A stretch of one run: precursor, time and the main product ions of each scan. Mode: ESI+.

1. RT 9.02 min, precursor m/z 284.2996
{(102.0899,690), (108.0861,949), (135.1119,569), (137.1356,931), (141.9989,724), (144.1409,897), (149.1356,690), (153.1227,707), (186.1599,759), (217.8783,690), (227.2311,759), (282.2746,1000)}

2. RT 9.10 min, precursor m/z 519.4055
{(148.0806,675), (150.9980,493), (156.0420,571), (158.9612,559), (174.0041,532), (186.0217,597), (220.9260,455), (226.9511,883), (270.3218,1000), (278.9311,468), (280.2120,636), (296.3353,532), (318.8862,610), (404.9246,597), (433.2426,559), (441.3313,559), (479.3119,403), (503.3181,468), (513.8271,571), (517.2516,520), (517.3270,753), (517.3690,948), (519.3999,480)}

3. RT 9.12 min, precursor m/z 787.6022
{(121.1039,651), (149.0191,826), (192.1061,635), (195.1100,651), (226.9658,873), (283.2108,699), (321.2639,762), (342.1864,699), (362.9269,651), (381.2995,762), (405.0644,683), (418.9534,683), (457.3071,556), (473.8272,651), (483.3076,587), (522.5913,1000), (526.7982,603), (577.4764,667), (617.2520,699), (625.4556,556), (627.4427,778), (637.4506,603), (647.5023,667), (699.8766,556), (718.5071,572), (732.6891,810), (784.5652,603), (785.5820,635)}

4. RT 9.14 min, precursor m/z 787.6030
{(109.1022,506), (144.1482,775), (158.9712,494), (159.9712,573), (192.0703,461), (225.1187,494), (226.9509,1000), (286.2595,663), (315.2227,449), (329.2520,517), (339.2997,550), (351.3086,494), (361.2271,494), (379.9294,506), (382.3184,472), (385.1989,584), (427.3361,629), (430.9190,584), (510.0677,449), (513.9246,461), (522.5916,449), (559.8027,472), (597.7875,449), (606.4735,461), (619.4938,506), (654.8040,528), (757.5539,517), (786.0433,528)}

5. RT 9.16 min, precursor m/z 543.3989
{(175.1112,40), (187.0572,45), (226.9470,44), (233.1240,41), (247.8972,42), (267.9650,54), (276.1566,40), (285.2674,52), (287.2368,52), (327.1254,44), (403.3087,54), (462.3296,48), (472.8104,52), (473.3345,54), (483.3956,62), (486.3487,43), (493.9565,44), (502.2341,44), (509.4839,47), (516.2205,44), (523.4656,44), (540.2417,42), (540.5516,49), (541.3071,73), (541.3549,41), (541.3936,54), (541.8246,44), (543.3908,1000)}

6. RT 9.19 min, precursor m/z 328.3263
{(98.1145,50), (99.0806,56), (100.9691,43), (111.1149,49), (120.0900,62), (139.1169,51), (142.1199,43), (166.1707,44), (179.1736,48), (184.1699,54), (194.1274,50), (212.2032,48), (212.2612,52), (215.0475,65), (276.2711,54), (282.9868,50), (285.2793,100), (286.3105,67), (287.1454,43), (287.3174,52), (293.2773,43), (299.3087,44), (303.2078,44), (307.2437,48), (310.3144,221), (311.3063,81), (319.1773,51), (328.3229,1000)}

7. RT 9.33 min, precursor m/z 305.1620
{(158.9733,951), (171.1732,919), (231.0832,790), (236.9853,612), (253.7323,1000), (260.8881,790), (266.8514,629), (279.2793,855), (303.1038,597), (303.1424,661), (303.2453,774)}

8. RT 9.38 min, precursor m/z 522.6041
{(113.1331,314), (133.0925,267), (184.8878,285), (215.1754,233), (253.2286,337), (260.1365,262), (270.3139,390), (272.3399,296), (275.1151,308), (284.2893,250), (287.1515,285), (289.2357,244), (320.8623,454), (323.0989,256), (389.8449,262), (451.4064,244), (452.8026,267), (454.3436,273), (479.1579,314), (479.2736,1000), (480.2699,628), (487.1284,267), (487.3393,244), (504.2946,285), (518.3231,343), (520.2831,250), (520.3144,430), (520.5728,587)}

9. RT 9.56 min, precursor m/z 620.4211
{(144.0711,746), (177.1174,889), (179.1783,762), (202.0742,635), (211.1082,651), (213.0758,762), (226.9475,857), (257.1505,635), (286.2617,619), (335.0963,651), (447.9206,1000), (480.8287,873), (483.1527,619), (491.1984,651), (498.8795,667), (550.2375,714), (550.4943,651), (561.8265,682), (569.4169,619), (609.4194,825), (610.4120,698), (617.4157,698), (617.8628,635), (617.9269,746), (618.3802,730), (618.4298,730), (618.4698,936), (618.6217,619)}

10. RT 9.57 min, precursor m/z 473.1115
{(116.0552,179), (117.0537,50), (128.1494,72), (139.9878,52), (167.1796,54), (171.9547,56), (172.1151,187), (173.1126,52), (174.1115,61), (199.1012,58), (243.1197,56), (265.9643,62), (270.9773,69), (271.0374,52), (295.6800,54), (339.2212,55), (404.9146,69), (414.7472,66), (441.7724,87), (444.8811,55), (450.2738,88), (453.4034,51), (468.3450,52), (470.0647,76), (470.2977,63), (471.1074,1000), (471.1773,51), (471.3153,59)}

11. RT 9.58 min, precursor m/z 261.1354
{(49.9433,514), (130.9434,757), (161.0950,686), (219.1071,600), (235.1783,529), (243.0858,643), (259.1219,1000), (259.1520,586), (259.2843,600)}

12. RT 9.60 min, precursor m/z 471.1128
{(48.0506,89), (116.0539,166), (122.9719,86), (128.1430,161), (141.1297,84), (172.1169,1000), (173.1174,131), (174.1126,140), (187.1190,115), (200.9533,119), (265.9677,131), (268.0302,218), (286.0349,241), (288.0350,194), (289.1476,82), (291.2729,80), (298.9947,77), (383.6566,87), (395.1591,77), (397.1591,119), (401.3076,80), (404.9175,92), (441.2569,101), (467.5414,140), (468.5388,473), (469.2895,508), (469.3727,103), (469.5464,106)}

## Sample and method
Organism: Cyanobacteria
MS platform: maXis
Preparation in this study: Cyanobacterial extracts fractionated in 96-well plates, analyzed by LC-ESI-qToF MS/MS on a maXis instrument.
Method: LC-ESI-qToF MS/MS, maXis
Project: Cyanobacteria
Repository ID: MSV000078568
